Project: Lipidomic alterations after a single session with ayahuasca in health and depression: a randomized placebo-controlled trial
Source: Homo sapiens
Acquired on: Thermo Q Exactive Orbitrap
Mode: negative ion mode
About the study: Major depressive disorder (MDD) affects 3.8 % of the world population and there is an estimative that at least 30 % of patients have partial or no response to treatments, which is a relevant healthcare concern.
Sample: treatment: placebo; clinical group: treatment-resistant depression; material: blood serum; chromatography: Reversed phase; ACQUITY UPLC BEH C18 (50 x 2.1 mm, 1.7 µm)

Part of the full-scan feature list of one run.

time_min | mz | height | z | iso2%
2.27 | 261.134 | 6.4e4 | - | -
2.29 | 352.857 | 7.5e4 | - | -
2.30 | 430.860 | 8.6e4 | - | -
2.31 | 125.900 | 7.1e4 | - | -
2.31 | 283.191 | 6.6e4 | - | -
2.35 | 275.971 | 8.1e4 | - | -
2.35 | 259.155 | 7.1e4 | - | -
2.36 | 300.912 | 9.9e4 | - | -
2.36 | 172.950 | 7.6e4 | - | -
2.36 | 225.149 | 6.4e4 | - | -
2.37 | 396.146 | 7.2e4 | - | -
2.39 | 142.975 | 7.5e4 | - | -
2.40 | 125.900 | 7.1e4 | - | -
2.41 | 140.971 | 1.3e5 | - | -
2.41 | 335.220 | 8.8e4 | - | -
2.42 | 171.020 | 1.2e5 | - | -
2.42 | 227.092 | 7.1e4 | - | -
2.44 | 146.971 | 1.2e5 | - | -
2.44 | 315.181 | 6.6e4 | - | -
2.46 | 172.950 | 8.3e4 | - | -
2.46 | 146.919 | 7.2e4 | - | -
2.47 | 141.011 | 3.0e5 | - | -
2.48 | 146.960 | 1.3e5 | - | -
2.50 | 218.963 | 1.1e5 | - | -
2.50 | 276.968 | 7.2e4 | - | -
2.50 | 111.020 | 7.1e4 | - | -
2.56 | 512.838 | 1.3e5 | - | -
2.56 | 142.910 | 1.0e5 | - | -
2.56 | 470.828 | 7.6e4 | - | -
2.57 | 628.746 | 7.2e4 | - | -
2.58 | 452.294 | 8.1e4 | - | -
2.60 | 372.865 | 1.7e5 | - | -
2.61 | 141.062 | 1.4e5 | - | -
2.61 | 234.929 | 1.1e5 | - | -
2.61 | 654.808 | 9.8e4 | - | -
2.61 | 431.835 | 8.0e4 | - | -
2.61 | 172.106 | 6.7e4 | - | -
2.61 | 286.951 | 6.4e4 | - | -
2.62 | 149.061 | 6.7e4 | - | -
2.63 | 334.938 | 7.4e4 | - | -
2.65 | 350.850 | 1.1e5 | - | -
2.66 | 432.832 | 6.5e4 | - | -
2.67 | 146.972 | 1.3e5 | - | -
2.67 | 131.061 | 8.0e4 | - | -
2.67 | 235.921 | 7.6e4 | - | -
2.69 | 435.861 | 1.3e5 | - | -
2.69 | 293.945 | 1.2e5 | - | -
2.69 | 401.218 | 7.4e4 | - | -
2.71 | 511.932 | 6.6e4 | - | -
2.71 | 221.067 | 6.6e4 | - | -
2.73 | 290.883 | 1.0e5 | - | -
2.73 | 129.019 | 9.8e4 | - | -
2.73 | 275.971 | 9.0e4 | - | -
2.73 | 136.936 | 7.7e4 | - | -
2.73 | 249.150 | 6.9e4 | - | -
2.73 | 475.853 | 6.8e4 | - | -
2.74 | 205.160 | 2.7e5 | - | -
2.74 | 306.026 | 6.6e4 | - | -
2.74 | 361.187 | 6.3e4 | - | -
2.76 | 140.973 | 1.5e5 | - | -
2.76 | 237.950 | 1.2e5 | - | -
2.76 | 161.045 | 8.5e4 | - | -
2.76 | 573.804 | 7.6e4 | - | -
2.76 | 123.056 | 6.4e4 | - | -
2.77 | 255.124 | 7.5e4 | - | -
2.79 | 146.918 | 7.2e4 | - | -
2.79 | 267.233 | 6.6e4 | - | -
2.81 | 410.162 | 7.0e4 | - | -
2.82 | 173.045 | 7.9e4 | - | -
2.83 | 310.956 | 6.7e4 | - | -
2.84 | 172.966 | 8.9e4 | - | -
2.84 | 412.824 | 7.3e4 | - | -
2.86 | 396.146 | 7.5e4 | - | -
2.87 | 572.805 | 1.5e5 | - | -
2.88 | 294.888 | 2.9e5 | - | -
2.88 | 125.900 | 9.0e4 | - | -
2.88 | 117.019 | 8.1e4 | - | -
2.88 | 550.769 | 8.1e4 | - | -
2.88 | 357.192 | 7.1e4 | - | -
2.89 | 375.220 | 1.6e5 | - | -
2.89 | 146.960 | 1.1e5 | - | -
2.89 | 367.886 | 7.0e4 | - | -
2.90 | 361.236 | 1.8e5 | - | -
2.90 | 243.160 | 7.5e4 | - | -
2.90 | 432.833 | 6.5e4 | - | -
2.92 | 311.901 | 4.2e5 | - | -
2.92 | 146.972 | 1.2e5 | - | -
2.92 | 285.207 | 6.7e4 | - | -
2.93 | 448.846 | 1.4e5 | - | -
2.93 | 175.097 | 9.2e4 | - | -
2.94 | 508.812 | 1.4e5 | - | -
2.94 | 375.166 | 6.6e4 | - | -
2.95 | 141.011 | 2.9e5 | - | -
2.95 | 146.960 | 1.3e5 | - | -
2.95 | 172.950 | 7.9e4 | - | -
2.95 | 301.129 | 6.6e4 | - | -
2.98 | 274.879 | 8.6e4 | - | -
2.98 | 111.020 | 7.0e4 | - | -
2.99 | 257.103 | 8.6e4 | - | -
2.99 | 139.023 | 7.4e4 | - | -
3.00 | 430.835 | 2.2e5 | - | -
3.02 | 345.155 | 6.8e4 | - | -
3.04 | 146.919 | 6.8e4 | - | -
3.04 | 301.078 | 6.8e4 | - | -
3.05 | 371.868 | 2.2e5 | - | -
3.08 | 141.061 | 1.3e5 | - | -
3.08 | 339.290 | 7.7e4 | - | -
3.09 | 293.891 | 3.9e5 | - | -
3.09 | 312.899 | 2.8e5 | - | -
3.09 | 494.828 | 1.2e5 | - | -
3.09 | 230.935 | 7.1e4 | - | -
3.09 | 231.087 | 7.1e4 | - | -
3.10 | 136.017 | 6.7e4 | - | -
3.11 | 337.143 | 1.0e5 | - | -
3.11 | 217.108 | 8.4e4 | - | -
3.13 | 298.247 | 6.4e4 | - | -
3.14 | 347.171 | 1.2e5 | - | -
3.14 | 444.262 | 8.1e4 | - | -
3.15 | 290.906 | 1.0e5 | - | -
3.15 | 352.857 | 7.9e4 | - | -
3.15 | 357.974 | 7.4e4 | - | -
3.16 | 376.944 | 8.6e4 | - | -
3.16 | 470.828 | 6.9e4 | - | -
3.16 | 287.044 | 6.9e4 | - | -
3.18 | 509.812 | 6.8e4 | - | -
3.19 | 146.973 | 9.5e4 | - | -
3.20 | 146.960 | 1.4e5 | - | -
3.21 | 147.013 | 7.9e4 | - | -
3.21 | 227.092 | 6.5e4 | - | -
3.23 | 165.019 | 8.5e4 | - | -
3.23 | 396.146 | 7.4e4 | - | -
3.23 | 225.113 | 6.8e4 | - | -
3.23 | 301.078 | 6.7e4 | - | -
3.24 | 125.900 | 8.8e4 | - | -
3.25 | 146.972 | 1.4e5 | - | -
3.25 | 550.839 | 8.5e4 | - | -
3.25 | 229.108 | 6.5e4 | - | -
3.26 | 216.985 | 7.9e4 | - | -
3.26 | 230.028 | 7.5e4 | - | -
3.27 | 470.885 | 1.1e5 | - | -
3.27 | 412.950 | 1.0e5 | - | -
3.29 | 468.836 | 8.2e4 | - | -
3.29 | 225.149 | 6.4e4 | - | -
3.30 | 216.915 | 1.5e5 | - | -
3.30 | 433.955 | 1.4e5 | - | -
3.30 | 217.085 | 1.2e5 | - | -
3.30 | 347.878 | 1.1e5 | - | -
3.30 | 153.092 | 7.0e4 | - | -
3.30 | 141.026 | 7.0e4 | - | -
3.31 | 217.012 | 3.7e5 | - | -
3.31 | 469.885 | 3.3e5 | - | -
3.31 | 194.956 | 2.5e5 | - | -
3.31 | 194.928 | 1.1e5 | - | -
3.32 | 216.989 | 1.7e5 | - | -
3.32 | 406.936 | 1.1e5 | - | -
3.32 | 452.874 | 6.9e4 | - | -
3.34 | 366.886 | 3.6e5 | - | -
3.34 | 538.998 | 2.6e5 | - | -
3.34 | 614.984 | 1.6e5 | - | -
3.34 | 302.999 | 1.4e5 | - | -
3.34 | 444.864 | 1.3e5 | - | -
3.34 | 357.192 | 7.5e4 | - | -
3.34 | 257.103 | 6.7e4 | - | -
3.35 | 141.011 | 2.8e5 | - | -
3.35 | 258.916 | 6.8e4 | - | -
3.36 | 365.888 | 1.7e5 | - | -
3.36 | 412.874 | 1.4e5 | - | -
3.36 | 175.097 | 8.6e4 | - | -
3.37 | 287.911 | 4.0e5 | - | -
3.37 | 217.017 | 2.0e5 | - | -
3.37 | 140.972 | 1.3e5 | - | -
3.37 | 216.985 | 1.0e5 | - | -
3.37 | 188.972 | 8.9e4 | - | -
3.37 | 172.950 | 7.8e4 | - | -
3.39 | 216.919 | 2.2e5 | - | -
3.39 | 532.981 | 1.9e5 | - | -
3.39 | 271.925 | 8.8e4 | - | -
3.39 | 155.108 | 8.7e4 | - | -
3.39 | 139.007 | 8.6e4 | - | -
3.39 | 172.106 | 6.7e4 | - | -
3.39 | 427.002 | 6.6e4 | - | -
3.40 | 174.992 | 3.3e5 | - | -
3.40 | 188.010 | 1.2e5 | - | -
3.40 | 309.032 | 9.1e4 | - | -
3.40 | 368.903 | 7.3e4 | - | -
3.41 | 216.994 | 4.2e5 | - | -
3.41 | 441.018 | 3.6e5 | - | -
3.41 | 375.995 | 3.3e5 | - | -
3.41 | 517.003 | 2.1e5 | - | -
3.41 | 216.989 | 2.1e5 | - | -
3.41 | 330.947 | 2.0e5 | - | -
3.41 | 269.013 | 1.9e5 | - | -
3.41 | 219.999 | 1.2e5 | - | -
3.41 | 159.015 | 1.2e5 | - | -
3.41 | 396.982 | 1.2e5 | - | -
3.41 | 189.979 | 8.7e4 | - | -
3.41 | 178.951 | 8.5e4 | - | -
3.41 | 510.918 | 7.7e4 | - | -
3.41 | 334.970 | 7.2e4 | - | -
3.42 | 476.984 | 3.2e5 | - | -
3.42 | 268.901 | 3.1e5 | - | -
3.42 | 360.977 | 3.0e5 | - | -
3.42 | 188.898 | 2.7e5 | - | -
3.42 | 157.035 | 1.5e5 | - | -
3.42 | 345.034 | 1.1e5 | - | -
3.42 | 523.020 | 1.1e5 | - | -
3.42 | 274.962 | 9.2e4 | - | -
3.42 | 418.954 | 9.0e4 | - | -
3.42 | 122.025 | 7.9e4 | - | -
3.42 | 299.186 | 7.1e4 | - | -
3.42 | 492.961 | 7.1e4 | - | -
3.42 | 552.970 | 6.4e4 | - | -
3.43 | 255.949 | 4.4e5 | - | -
3.43 | 379.004 | 3.4e5 | - | -
3.43 | 344.999 | 2.6e5 | - | -
3.43 | 217.089 | 2.1e5 | - | -
3.43 | 190.894 | 1.7e5 | - | -
3.43 | 336.894 | 1.7e5 | - | -
3.43 | 256.919 | 1.5e5 | - | -
3.43 | 457.998 | 1.3e5 | - | -
3.43 | 344.038 | 1.2e5 | - | -
3.43 | 501.026 | 8.2e4 | - | -
3.43 | 184.010 | 7.7e4 | - | -
3.43 | 354.907 | 7.1e4 | - | -
3.43 | 173.045 | 6.9e4 | - | -
3.45 | 343.037 | 3.1e5 | - | -
3.45 | 314.916 | 3.0e5 | - | -
3.45 | 176.981 | 1.8e5 | - | -
3.45 | 201.016 | 1.6e5 | - | -
3.45 | 428.915 | 1.2e5 | - | -
3.45 | 490.873 | 1.0e5 | - | -
3.45 | 279.039 | 7.6e4 | - | -
3.45 | 476.278 | 6.7e4 | - | -
3.46 | 285.026 | 3.1e5 | - | -
3.46 | 400.998 | 2.5e5 | - | -
3.46 | 314.980 | 2.0e5 | - | -
3.46 | 189.007 | 1.7e5 | - | -
3.46 | 224.993 | 1.7e5 | - | -
3.46 | 201.035 | 1.6e5 | - | -
3.46 | 378.985 | 1.5e5 | - | -
3.46 | 442.979 | 1.3e5 | - | -
3.46 | 316.912 | 1.0e5 | - | -
3.46 | 363.008 | 7.1e4 | - | -
3.46 | 220.011 | 6.6e4 | - | -
3.47 | 394.981 | 3.7e5 | 1 | -
3.47 | 278.001 | 2.9e5 | - | -
3.47 | 204.026 | 2.5e5 | - | -
3.47 | 336.952 | 2.3e5 | - | -
3.47 | 348.875 | 2.1e5 | - | -
3.47 | 382.012 | 1.3e5 | - | -
3.47 | 424.856 | 1.2e5 | - | -
3.47 | 380.005 | 1.2e5 | - | -
3.47 | 568.948 | 1.1e5 | - | -
3.47 | 253.144 | 8.1e4 | - | -
3.47 | 200.950 | 7.4e4 | - | -
3.48 | 203.030 | 4.2e5 | - | -
3.48 | 392.906 | 3.6e5 | - | -
3.48 | 330.893 | 2.4e5 | - | -
3.48 | 146.972 | 1.2e5 | - | -
3.48 | 477.986 | 1.2e5 | - | -
3.48 | 315.916 | 9.2e4 | - | -
3.48 | 425.040 | 8.3e4 | - | -
3.48 | 257.946 | 8.1e4 | - | -
3.50 | 365.031 | 2.3e5 | - | -
3.50 | 408.869 | 2.0e5 | - | -
3.50 | 203.983 | 1.8e5 | - | -
3.50 | 222.976 | 1.2e5 | - | -
3.50 | 276.931 | 1.1e5 | - | -
3.50 | 217.020 | 1.1e5 | - | -
3.50 | 401.999 | 1.1e5 | - | -
3.50 | 178.978 | 1.0e5 | - | -
3.50 | 442.020 | 8.7e4 | - | -
3.50 | 212.928 | 7.1e4 | - | -
3.50 | 139.007 | 6.8e4 | - | -
3.51 | 318.995 | 3.5e5 | 1 | -
3.51 | 221.999 | 1.5e5 | - | -
3.51 | 416.974 | 9.1e4 | - | -
3.51 | 206.980 | 8.9e4 | - | -
3.51 | 118.041 | 7.8e4 | - | -
3.51 | 116.080 | 6.5e4 | - | -
3.52 | 141.011 | 2.6e5 | - | -
3.52 | 145.087 | 9.4e4 | - | -
3.52 | 358.951 | 9.2e4 | - | -
3.52 | 230.934 | 8.8e4 | - | -
3.52 | 318.037 | 8.5e4 | - | -
3.52 | 337.952 | 7.9e4 | - | -
3.53 | 390.914 | 2.5e5 | - | -
3.53 | 264.946 | 2.0e5 | - | -
3.53 | 392.893 | 9.9e4 | - | -
3.53 | 272.923 | 8.0e4 | - | -
3.53 | 213.114 | 7.6e4 | - | -
3.53 | 258.916 | 7.5e4 | - | -
3.54 | 156.998 | 3.3e5 | - | -
3.54 | 385.970 | 1.9e5 | - | -
3.54 | 194.982 | 1.0e5 | - | -
3.54 | 186.114 | 8.2e4 | - | -
3.56 | 334.897 | 3.4e5 | - | -
3.56 | 216.915 | 1.7e5 | - | -
3.56 | 442.866 | 1.6e5 | - | -
3.57 | 353.929 | 8.3e4 | - | -
3.57 | 171.066 | 8.2e4 | - | -
3.58 | 412.895 | 2.3e5 | - | -
3.58 | 289.908 | 1.7e5 | - | -
3.58 | 245.103 | 7.7e4 | - | -
3.58 | 188.005 | 7.5e4 | - | -
3.58 | 215.165 | 7.3e4 | - | -
3.59 | 201.013 | 1.2e5 | - | -
3.59 | 172.106 | 8.1e4 | - | -
3.59 | 123.056 | 7.2e4 | - | -
3.59 | 217.023 | 6.5e4 | - | -
3.59 | 271.925 | 6.4e4 | - | -
3.60 | 238.996 | 9.6e4 | - | -
3.60 | 478.984 | 7.4e4 | - | -
3.60 | 149.061 | 6.9e4 | - | -
3.62 | 467.312 | 2.1e5 | - | -
3.62 | 117.056 | 8.1e4 | - | -
3.63 | 434.932 | 1.3e5 | - | -
3.63 | 293.945 | 9.4e4 | - | -
3.63 | 216.986 | 9.4e4 | - | -
3.64 | 146.972 | 1.4e5 | - | -
3.64 | 187.134 | 9.5e4 | - | -
3.65 | 125.900 | 1.3e5 | - | -
3.65 | 131.061 | 6.5e4 | - | -
3.67 | 373.897 | 3.2e5 | - | -
3.67 | 393.904 | 2.1e5 | - | -
3.67 | 231.087 | 6.7e4 | - | -
3.68 | 270.898 | 1.6e5 | - | -
3.68 | 146.960 | 1.3e5 | - | -
3.68 | 357.975 | 7.0e4 | - | -
3.69 | 141.011 | 2.7e5 | - | -
3.69 | 216.916 | 1.6e5 | - | -
3.69 | 414.873 | 8.9e4 | - | -
3.69 | 175.097 | 7.9e4 | - | -
3.69 | 352.857 | 6.7e4 | - | -
3.70 | 127.076 | 7.9e4 | - | -
3.70 | 301.078 | 7.0e4 | - | -
3.70 | 361.187 | 7.0e4 | - | -
3.72 | 146.971 | 1.2e5 | - | -
3.72 | 183.005 | 8.2e4 | - | -
3.72 | 279.039 | 7.1e4 | - | -
3.72 | 431.835 | 6.5e4 | - | -
3.72 | 229.045 | 6.5e4 | - | -
3.73 | 471.882 | 7.8e4 | - | -
3.73 | 396.876 | 7.8e4 | - | -
3.73 | 470.262 | 6.9e4 | - | -
3.74 | 295.920 | 2.4e5 | - | -
3.74 | 330.956 | 1.4e5 | - | -
3.74 | 125.900 | 1.1e5 | - | -
3.74 | 257.103 | 7.7e4 | - | -
3.75 | 256.958 | 7.2e4 | - | -
3.76 | 161.045 | 7.4e4 | - | -
3.76 | 136.863 | 6.5e4 | - | -
3.78 | 141.011 | 2.6e5 | - | -
3.78 | 282.971 | 1.2e5 | - | -
3.79 | 451.875 | 1.5e5 | 1 | -
3.79 | 316.925 | 1.0e5 | - | -
3.79 | 426.852 | 7.1e4 | - | -
3.80 | 361.259 | 2.8e5 | 1 | -
3.80 | 364.928 | 1.5e5 | - | -
3.81 | 188.035 | 1.4e5 | - | -
3.81 | 146.972 | 1.3e5 | - | -
3.81 | 140.972 | 1.3e5 | - | -
3.81 | 457.998 | 8.9e4 | - | -
3.81 | 271.925 | 7.0e4 | - | -
3.82 | 217.085 | 8.0e4 | - | -
3.84 | 547.863 | 1.2e5 | - | -
3.84 | 235.921 | 7.7e4 | - | -
3.85 | 131.035 | 7.7e4 | - | -
3.86 | 201.016 | 8.3e4 | - | -
3.86 | 111.020 | 7.0e4 | - | -
3.86 | 298.156 | 6.5e4 | - | -
3.87 | 146.960 | 1.3e5 | - | -
3.87 | 338.240 | 8.7e4 | - | -
3.87 | 550.840 | 7.2e4 | - | -
3.87 | 146.918 | 7.1e4 | - | -
3.87 | 142.012 | 6.6e4 | - | -
3.89 | 169.017 | 7.6e4 | - | -
3.90 | 413.221 | 1.9e5 | - | -
3.90 | 125.900 | 1.1e5 | - | -
3.90 | 227.092 | 6.6e4 | - | -
3.91 | 337.236 | 3.7e5 | - | -
3.91 | 141.063 | 1.1e5 | - | -
3.91 | 349.875 | 6.9e4 | - | -
3.91 | 136.936 | 6.6e4 | - | -
3.92 | 141.011 | 2.4e5 | - | -
3.92 | 431.228 | 8.3e4 | - | -
3.92 | 367.886 | 8.2e4 | - | -
3.94 | 328.959 | 3.0e5 | - | -
3.94 | 274.879 | 7.5e4 | - | -
3.95 | 146.972 | 1.2e5 | - | -
3.95 | 572.805 | 1.1e5 | - | -
3.95 | 139.007 | 6.6e4 | - | -
3.96 | 209.934 | 2.3e5 | - | -
3.96 | 211.931 | 1.0e5 | - | -
3.97 | 123.056 | 7.5e4 | - | -
3.97 | 319.034 | 6.7e4 | - | -
3.97 | 217.020 | 6.5e4 | - | -
3.97 | 471.883 | 6.4e4 | - | -
3.98 | 146.960 | 1.2e5 | - | -
3.98 | 231.087 | 9.0e4 | - | -
